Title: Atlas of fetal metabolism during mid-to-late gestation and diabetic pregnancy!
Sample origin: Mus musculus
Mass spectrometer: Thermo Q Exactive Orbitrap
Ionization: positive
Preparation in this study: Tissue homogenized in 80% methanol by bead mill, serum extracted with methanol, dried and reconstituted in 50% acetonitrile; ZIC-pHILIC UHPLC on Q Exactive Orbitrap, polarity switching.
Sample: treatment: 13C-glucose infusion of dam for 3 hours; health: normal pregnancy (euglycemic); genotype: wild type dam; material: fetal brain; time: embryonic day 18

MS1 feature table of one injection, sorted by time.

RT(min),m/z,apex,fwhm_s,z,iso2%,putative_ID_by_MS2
6.84,212.094,2.7e7,47,1,5,C7H18NO4S+
6.84,171.112,1.4e6,38,-,-,C8H15N2O2+
6.84,229.117,1.4e6,53,1,-,
6.84,263.072,1.2e6,12,1,-,
6.84,276.190,9.3e5,19,1,-,
6.84,74.060,8.6e5,22,1,-,
6.84,331.151,7.1e5,22,1,6,
6.84,194.084,5.0e5,292,-,-,
6.84,189.086,2.1e5,19,1,17,
6.84,290.133,2.0e5,19,1,14,
6.84,219.046,2.0e5,16,-,-,
6.89,120.051,3.6e5,18,-,-,
6.89,360.148,2.7e5,12,1,-,
6.89,120.078,2.1e5,18,-,-,
6.89,212.061,2.0e5,25,-,-,
6.94,495.107,3.3e5,18,-,-,
6.94,188.102,3.0e5,25,1,-,
6.94,620.121,2.1e5,12,-,-,
6.99,245.079,1.3e6,18,1,5,
6.99,170.057,8.0e5,18,-,-,
6.99,174.086,4.4e5,18,-,-,
7.04,362.081,1.1e6,15,1,-,
7.04,258.150,7.9e5,15,-,-,
7.04,361.085,2.9e5,12,-,-,
7.04,343.151,2.8e5,15,1,-,
7.04,336.085,2.5e5,15,-,-,
7.04,184.072,2.3e5,21,-,-,
7.09,258.108,1.7e8,18,1,1,C8H21NO6P+
7.09,132.066,1.3e7,15,1,1,
7.09,143.048,6.4e6,12,1,4,
7.09,133.073,1.9e6,12,-,-,
7.09,284.105,9.3e5,15,1,-,
7.09,126.006,8.9e5,21,-,-,
7.09,148.003,6.1e5,39,-,-,
7.09,259.106,5.3e5,18,-,-,
7.09,262.101,5.2e5,15,-,-,
7.09,231.144,3.8e5,21,-,-,
7.09,124.998,3.2e5,15,-,-,
7.09,104.107,2.3e5,12,-,-,
7.09,283.108,2.2e5,12,-,-,
7.15,126.021,9.1e7,24,1,5,
7.15,251.035,2.8e7,21,1,9,C4H15N2O6S2+
7.15,376.049,5.4e6,15,1,12,
7.15,501.063,2.6e6,15,1,14,
7.15,626.077,2.0e6,15,1,22,
7.15,518.089,1.4e6,15,1,15,
7.15,393.075,9.1e5,18,-,-,
7.15,132.116,8.7e5,12,-,-,
7.15,149.082,8.2e5,15,-,-,
7.15,167.048,8.0e5,24,-,-,
7.15,258.157,7.0e5,18,-,-,
7.15,127.021,6.6e5,18,-,-,
7.15,257.079,3.7e5,18,-,-,
7.15,257.997,3.3e5,12,-,-,
7.15,643.103,2.2e5,12,-,-,
7.15,252.033,2.0e5,21,-,-,
7.20,132.070,4.6e6,12,-,-,
7.20,389.177,3.3e6,18,1,-,
7.20,108.011,2.9e6,18,-,-,
7.20,130.049,2.4e6,9,-,-,
7.20,93.065,2.0e6,27,-,-,
7.20,132.096,1.2e6,33,-,-,
7.20,126.007,8.1e5,24,-,-,
7.20,590.110,5.0e5,15,-,-,
7.20,715.124,3.1e5,15,-,-,
7.20,72.055,2.8e5,15,-,-,
7.20,127.018,2.8e5,24,-,-,
7.20,126.028,2.1e5,15,-,-,
7.24,132.060,9.4e6,24,1,-,
7.24,90.055,8.4e6,27,1,6,
7.24,132.071,5.9e6,12,-,-,
7.24,215.068,5.7e6,18,1,7,
7.24,132.091,3.2e6,12,-,-,
7.24,132.089,2.0e6,9,-,-,
7.24,465.096,1.4e6,18,1,-,
7.24,218.078,1.1e6,18,-,-,
7.24,343.162,8.8e5,36,-,-,
7.24,468.106,2.8e5,15,-,-,
7.24,126.059,2.3e5,30,-,-,
7.29,132.116,3.0e6,30,-,-,
7.29,132.035,2.9e6,18,-,-,
7.29,132.084,1.7e6,30,-,-,
7.29,132.118,1.1e6,15,-,-,
7.29,87.078,4.8e5,18,-,-,
7.29,132.103,4.5e5,27,-,-,
7.29,522.117,4.1e5,24,-,-,
7.29,507.118,3.1e5,18,-,-,
7.34,132.076,1.1e9,30,1,-,Creatine; C4H9N3O2 [M+H]+
7.34,133.079,4.9e7,30,1,1,
7.34,263.144,3.0e7,18,1,1,C8H19N6O4+
7.34,133.073,1.2e7,24,1,-,
7.34,264.141,4.3e5,18,-,-,
7.34,272.089,3.8e5,18,-,-,
7.34,257.090,2.3e5,21,-,-,
7.34,235.040,2.0e5,12,-,-,
7.34,258.074,2.0e5,18,-,-,
7.39,132.093,1.1e7,24,1,-,
7.39,132.058,7.7e6,12,-,-,
7.39,132.071,7.6e6,24,-,-,
7.39,132.061,3.6e6,21,-,-,
7.39,132.083,3.0e6,27,-,-,
7.39,132.067,2.8e6,39,-,-,
7.39,132.097,2.0e6,24,-,-,
7.39,132.055,1.6e6,27,-,-,
7.39,147.095,5.6e5,15,-,-,
7.39,72.055,4.7e5,18,-,-,
7.39,147.055,3.5e5,30,-,-,
7.39,789.124,2.8e5,18,-,-,
7.45,132.080,7.0e6,27,-,-,
7.45,348.068,3.5e6,24,1,-,
7.45,664.112,2.8e6,24,1,8,
7.45,114.066,2.1e6,33,-,-,
7.45,110.027,9.7e5,24,-,-,
7.45,131.956,9.3e5,18,-,-,
7.45,332.560,7.8e5,24,2,-,
7.45,278.144,7.1e5,21,-,-,
7.45,147.069,4.6e5,15,-,-,
7.45,217.128,4.2e5,21,-,-,
7.50,132.086,2.2e6,15,-,-,
7.50,84.044,3.3e5,15,-,-,
7.50,101.071,2.4e5,33,-,-,
7.50,129.065,2.0e5,18,-,-,
7.55,147.075,7.6e7,27,1,10,
7.55,130.049,1.1e7,30,1,3,
7.55,133.060,2.4e6,27,1,-,
7.55,150.085,2.0e6,27,-,-,
7.55,293.143,7.6e5,18,1,25,
7.55,230.094,3.2e5,30,-,-,
7.55,169.057,2.6e5,18,-,-,
7.59,147.095,7.5e5,15,-,-,
7.59,190.117,7.1e5,21,-,-,
7.59,148.073,6.7e5,24,-,-,
7.59,147.070,6.1e5,21,-,-,
7.59,151.089,5.0e5,27,-,-,
7.59,147.080,4.1e5,18,-,-,
7.59,106.075,3.4e5,33,-,-,
7.59,473.116,2.9e5,18,-,-,
7.59,433.103,2.3e5,18,-,-,
7.65,146.092,8.8e5,21,-,-,
7.65,160.107,5.8e5,18,-,-,
7.65,330.071,3.0e5,15,-,-,
7.70,308.089,1.4e7,23,1,4,
7.70,446.184,1.1e6,15,1,-,
7.70,278.123,6.3e5,21,1,-,
7.70,615.171,2.0e5,12,1,-,
7.74,146.117,2.9e6,21,1,17,
7.74,491.154,1.2e6,17,1,-,
7.74,184.046,1.1e6,12,-,-,
7.74,315.141,7.7e5,21,1,-,
7.74,190.070,6.0e5,21,-,-,
7.79,148.060,2.5e7,14,-,-,glutamic acid; C5H9NO4 [M+H]+
7.79,149.063,7.4e6,14,-,-,
7.79,86.060,2.9e6,12,1,10,
7.79,315.156,1.6e6,30,1,14,
7.79,106.050,1.1e6,14,-,-,
7.79,104.059,6.4e5,21,1,11,
7.79,104.074,4.0e5,21,-,-,
7.79,104.083,3.4e5,14,-,-,
7.84,104.070,6.2e7,18,1,11,
7.84,105.074,8.3e6,17,-,-,
7.84,216.062,5.7e6,20,1,-,
7.84,87.044,3.7e6,20,1,10,
7.84,399.127,1.4e6,21,1,-,
7.84,107.080,1.1e6,14,1,-,
7.84,184.138,8.8e5,12,-,-,
7.84,184.051,5.5e5,24,-,-,
7.84,184.035,2.7e5,15,-,-,
7.89,150.066,9.0e6,24,-,-,
7.89,184.066,3.3e6,21,-,-,
7.89,184.044,3.2e6,24,1,-,
7.89,184.064,2.8e6,24,-,-,
7.89,151.070,2.2e6,27,1,6,
7.89,184.061,1.0e6,27,-,-,
7.89,184.005,8.7e5,12,-,-,
7.89,184.059,7.6e5,21,-,-,
7.89,152.073,6.9e5,27,1,-,
7.89,184.089,6.8e5,27,-,-,
7.89,184.105,5.0e5,27,-,-,
7.89,104.067,4.2e5,18,-,-,
7.89,105.067,2.7e5,21,-,-,
7.89,148.040,2.6e5,24,-,-,
7.89,198.051,2.6e5,21,-,-,
7.89,104.042,2.6e5,23,-,-,
7.89,148.054,2.0e5,21,-,-,
7.89,367.060,2.0e5,24,-,-,
7.94,184.072,3.7e8,24,1,1,C5H15NO4P+
7.94,367.137,3.5e7,21,1,2,C10H29N2O8P2+
7.94,86.060,2.7e6,15,-,-,
7.94,185.070,1.3e6,24,1,11,
7.94,76.040,8.5e5,15,-,-,
7.94,550.202,5.2e5,12,-,-,
7.94,124.999,3.6e5,18,-,-,
7.94,98.983,3.1e5,24,-,-,
7.94,104.066,2.7e5,21,-,-,
7.94,102.055,2.5e5,33,-,-,
7.94,156.041,2.0e5,21,-,-,
7.99,184.102,1.5e6,21,-,-,
7.99,184.079,1.3e6,27,-,-,
7.99,395.159,9.9e5,33,1,-,
7.99,184.083,9.0e5,24,-,-,
7.99,206.054,7.4e5,33,-,-,
7.99,184.008,6.4e5,15,-,-,
7.99,427.104,5.8e5,24,1,-,
7.99,184.057,3.8e5,24,-,-,
7.99,389.119,2.9e5,21,-,-,
7.99,184.109,2.3e5,24,-,-,
7.99,136.050,2.2e5,12,-,-,
8.04,184.140,1.1e6,9,-,-,
8.04,162.075,6.8e5,13,1,65,
8.04,184.094,2.7e5,33,-,-,
8.09,184.048,1.2e6,18,-,-,
8.09,359.167,5.6e5,19,-,-,
8.15,176.055,1.7e7,22,1,1,
8.15,134.044,7.0e6,22,1,9,
8.15,158.044,2.2e6,22,1,-,
8.15,381.101,5.3e5,16,1,-,
8.15,168.043,2.2e5,19,-,-,
8.15,88.039,2.2e5,19,-,-,
8.15,198.084,2.0e5,16,-,-,
8.19,176.102,1.2e7,22,1,2,
8.19,399.142,4.2e6,22,1,4,S-adenosyl-L-methionine; C15H22N6O5S [M+H]+
8.19,118.061,2.5e6,18,1,-,
8.19,159.076,1.8e6,22,1,3,
8.19,198.036,4.6e5,22,-,-,
8.19,245.112,2.8e5,22,1,-,
8.25,245.060,4.7e5,18,-,-,
8.25,378.067,2.1e5,18,-,-,
8.30,489.112,3.3e6,18,1,3,Citicoline; C14H26N4O11P2 [M+H]+
8.30,173.020,1.5e6,18,1,9,
8.30,195.002,1.9e5,18,-,-,
8.35,276.117,2.4e5,22,1,-,
8.35,282.117,1.9e5,19,-,-,
8.35,190.046,1.9e5,16,-,-,
8.45,262.049,1.9e6,52,-,-,
8.45,231.096,8.0e5,19,1,-,
8.45,325.041,5.6e5,19,1,-,
8.51,212.042,4.5e6,19,1,1,
8.51,608.085,1.6e6,19,1,11,
8.51,625.112,6.2e5,19,1,9,
8.51,204.085,3.5e5,19,1,-,
8.51,191.065,3.3e5,19,1,-,
8.51,423.128,2.0e5,16,-,-,
8.56,428.034,4.3e6,19,1,4,
8.56,192.031,2.0e6,22,1,8,
8.56,195.042,5.2e5,22,1,5,
8.56,353.060,4.4e5,16,1,-,
8.61,569.052,4.6e5,19,1,5,
8.66,710.071,1.9e5,19,1,-,
8.72,142.026,2.5e7,22,1,1,
8.72,283.044,4.1e6,22,1,2,C4H17N2O8P2+
8.72,143.029,6.2e5,22,-,-,
8.72,325.090,3.6e5,25,1,-,
8.77,156.076,3.3e6,65,1,-,histidine; C6H9N3O2 [M+H]+
8.77,424.062,1.5e6,19,1,2,
8.77,353.112,1.0e6,25,1,4,
8.77,565.080,6.4e5,19,1,3,
8.77,706.099,3.3e5,16,-,-,
8.77,164.007,3.2e5,37,-,-,
8.77,212.059,2.0e5,78,-,-,
8.82,276.154,2.5e5,16,1,-,
8.82,142.043,1.9e5,16,-,-,
8.88,223.073,7.2e5,25,1,5,C7H14N2O4S [M+H]+
8.93,268.101,3.8e5,25,1,-,C9H18NO8+
8.98,338.074,3.3e5,19,1,-,
8.98,190.106,2.1e5,345,-,-,C8H16NO4+
9.03,324.057,3.3e5,22,1,-,
9.08,308.089,5.5e6,37,1,4,
9.08,447.065,1.4e6,15,1,3,
9.08,279.046,5.2e5,15,-,-,
9.08,402.054,2.4e5,21,1,14,
9.13,212.094,2.8e7,132,1,4,C7H18NO4S+
9.13,203.052,9.7e6,21,1,1,
9.13,198.096,3.6e6,18,1,1,
9.13,244.078,2.7e6,18,1,-,
9.13,171.112,2.0e6,47,1,-,C8H15N2O2+
9.13,383.114,1.1e6,21,1,3,
9.13,120.065,4.2e5,34,1,-,
9.13,219.025,4.1e5,21,1,7,
9.18,126.102,5.9e5,28,1,-,
9.18,194.084,5.8e5,226,1,5,
9.18,261.035,5.7e5,19,1,12,
9.18,191.065,5.4e5,16,1,-,
9.18,243.025,3.0e5,22,1,12,
9.18,283.017,2.7e5,19,1,12,
9.18,278.062,2.6e5,25,1,11,
9.23,273.035,2.3e5,19,-,-,
9.34,291.128,4.7e5,16,1,18,
9.45,584.086,4.0e5,19,1,-,
9.45,405.007,2.7e5,26,1,4,
9.45,427.093,2.2e5,19,1,6,
9.50,205.154,7.8e5,22,1,-,C9H21N2O3+
9.55,364.063,4.7e5,19,1,-,
9.55,327.595,2.0e5,16,2,-,
9.60,508.000,3.0e6,22,1,4,
9.60,570.996,7.0e5,25,1,13,
9.60,422.033,6.1e5,22,1,-,
9.60,529.967,3.5e5,25,1,17,
9.60,709.931,2.1e5,51,-,-,
9.66,278.062,9.0e5,19,1,10,
9.66,261.036,5.6e5,19,1,11,
9.66,239.138,4.4e5,596,-,-,C12H19N2O3+
9.66,319.112,1.9e5,16,-,-,
9.71,243.073,7.1e5,32,-,-,
9.71,242.641,3.9e5,19,2,-,
9.71,225.015,2.7e5,19,1,11,
9.71,375.112,2.4e5,16,1,-,
9.71,283.017,2.1e5,19,1,11,
9.82,175.143,2.9e6,26,1,-,C8H19N2O2+
9.87,131.117,2.2e5,26,1,27,
9.92,305.096,2.1e7,19,1,3,
9.92,631.167,4.6e6,16,1,8,
9.92,148.060,1.9e6,19,1,1,C5H9NO4 [M+H]+
9.92,408.159,1.7e6,19,1,4,
9.92,609.185,8.9e5,13,1,9,
9.92,475.201,4.6e5,22,1,5,
9.92,626.212,3.9e5,13,1,-,
9.92,336.138,2.9e5,19,1,-,
9.92,647.141,2.7e5,16,1,10,
9.92,287.086,2.7e5,19,1,-,
9.92,70.129,2.5e5,13,-,-,
9.92,516.183,2.1e5,19,1,-,
9.97,327.078,2.7e6,22,1,3,C11H16N2NaO8+
9.97,404.023,2.1e5,19,1,-,
10.03,343.052,5.6e5,25,1,7,
10.03,366.149,4.7e5,19,1,-,
10.03,538.165,4.2e5,22,1,5,
10.08,147.112,2.5e5,19,1,-,
10.19,613.156,7.7e6,19,1,11,
10.19,307.081,2.1e6,16,2,-,
10.19,635.138,5.9e5,19,1,10,
10.29,203.149,2.4e6,22,1,-,C8H19N4O2+
10.29,273.146,2.3e5,26,1,-,
10.35,104.107,1.6e7,13,1,-,
10.35,263.086,2.7e5,16,1,-,
10.45,105.110,9.2e5,26,1,-,
10.51,104.107,1.7e7,16,1,-,C5H14NO [M]+
10.67,444.029,3.8e5,24,1,3,
10.67,501.999,3.5e5,24,1,5,
10.73,215.015,6.3e5,20,-,-,
10.73,216.018,2.3e5,20,-,-,
10.73,210.060,2.3e5,17,-,-,
10.73,217.022,2.2e5,20,-,-,
10.95,103.087,4.7e5,28,1,-,
11.01,189.159,5.9e6,21,1,-,C9H21N2O2+
11.01,86.060,1.9e5,31,1,-,
11.07,191.138,9.0e5,24,1,1,
11.19,133.097,4.4e6,28,1,5,
11.19,116.070,1.1e6,28,1,4,C5H9NO2 [M+H]+
11.19,134.100,4.0e5,28,-,-,
11.19,115.086,3.8e5,28,1,4,
11.59,189.134,4.2e5,28,1,-,Targinine; C7H16N4O2 [M+H]+
11.71,161.128,4.8e6,24,1,-,N-Methyllysine; C7H16N2O2 [M+H]+
12.34,169.094,1.0e6,17,-,-,
12.34,191.076,2.7e5,17,-,-,
12.39,358.198,2.6e6,30,1,4,
12.39,293.217,7.8e5,17,1,-,
12.39,147.131,3.9e5,19,1,-,
12.44,147.112,3.6e7,30,1,-,
12.44,148.115,2.4e6,30,1,-,
12.44,130.086,2.1e6,26,1,1,C6H12NO2+
12.44,490.163,2.1e5,26,1,-,
12.44,191.102,1.9e5,26,1,-,
12.50,147.092,3.0e5,19,1,-,
12.55,322.075,1.3e7,19,1,3,C11H16NO10+
12.55,468.180,4.6e6,19,1,4,
12.55,665.125,9.0e5,19,1,8,
12.55,304.064,4.9e5,19,1,3,C11H14NO9+
12.55,660.169,3.9e5,16,1,8,
12.55,425.138,2.5e5,16,1,-,
12.55,789.248,2.3e5,16,1,11,
12.55,339.101,2.1e5,19,1,-,
12.61,344.057,1.7e6,26,1,4,C11H15NNaO10+
12.61,555.144,3.3e5,20,1,-,
12.61,360.031,2.9e5,23,1,6,
12.61,147.132,2.0e5,16,-,-,
12.66,246.180,3.5e6,26,1,1,C11H24N3O3+
12.66,147.094,1.9e5,36,-,-,
12.93,386.204,3.0e5,30,1,3,
12.93,175.144,2.2e5,33,1,-,
12.99,175.118,2.7e7,33,1,1,Arginine; C6H14N4O2 [M+H]+
12.99,176.116,3.9e5,33,1,2,
13.05,197.100,3.8e5,27,1,2,Arginine; C6H14N4O2 [M+Na]+
13.05,175.093,2.0e5,30,1,-,
13.27,137.070,3.4e5,31,1,-,C7H9N2O+
13.55,189.134,3.3e6,28,1,-,Homoarginine; C7H16N4O2 [M+H]+
13.91,257.931,2.9e5,28,-,-,
18.13,158.164,3.7e5,72,1,-,C8H20N3+
18.30,234.076,5.4e5,488,-,-,
18.36,128.953,3.7e6,24,1,1,
18.36,168.945,1.9e6,20,1,1,
18.36,234.916,7.4e5,38,1,1,
18.36,296.916,4.1e5,34,1,-,
18.36,274.909,3.8e5,34,1,2,
18.36,318.898,3.1e5,38,1,2,
18.36,106.971,2.5e5,24,-,-,
18.36,274.934,2.0e5,27,-,-,
18.36,380.898,2.0e5,38,1,-,
18.59,184.919,5.1e5,17,-,-,
18.59,250.890,2.0e5,18,-,-,
18.65,144.927,1.9e6,24,1,7,
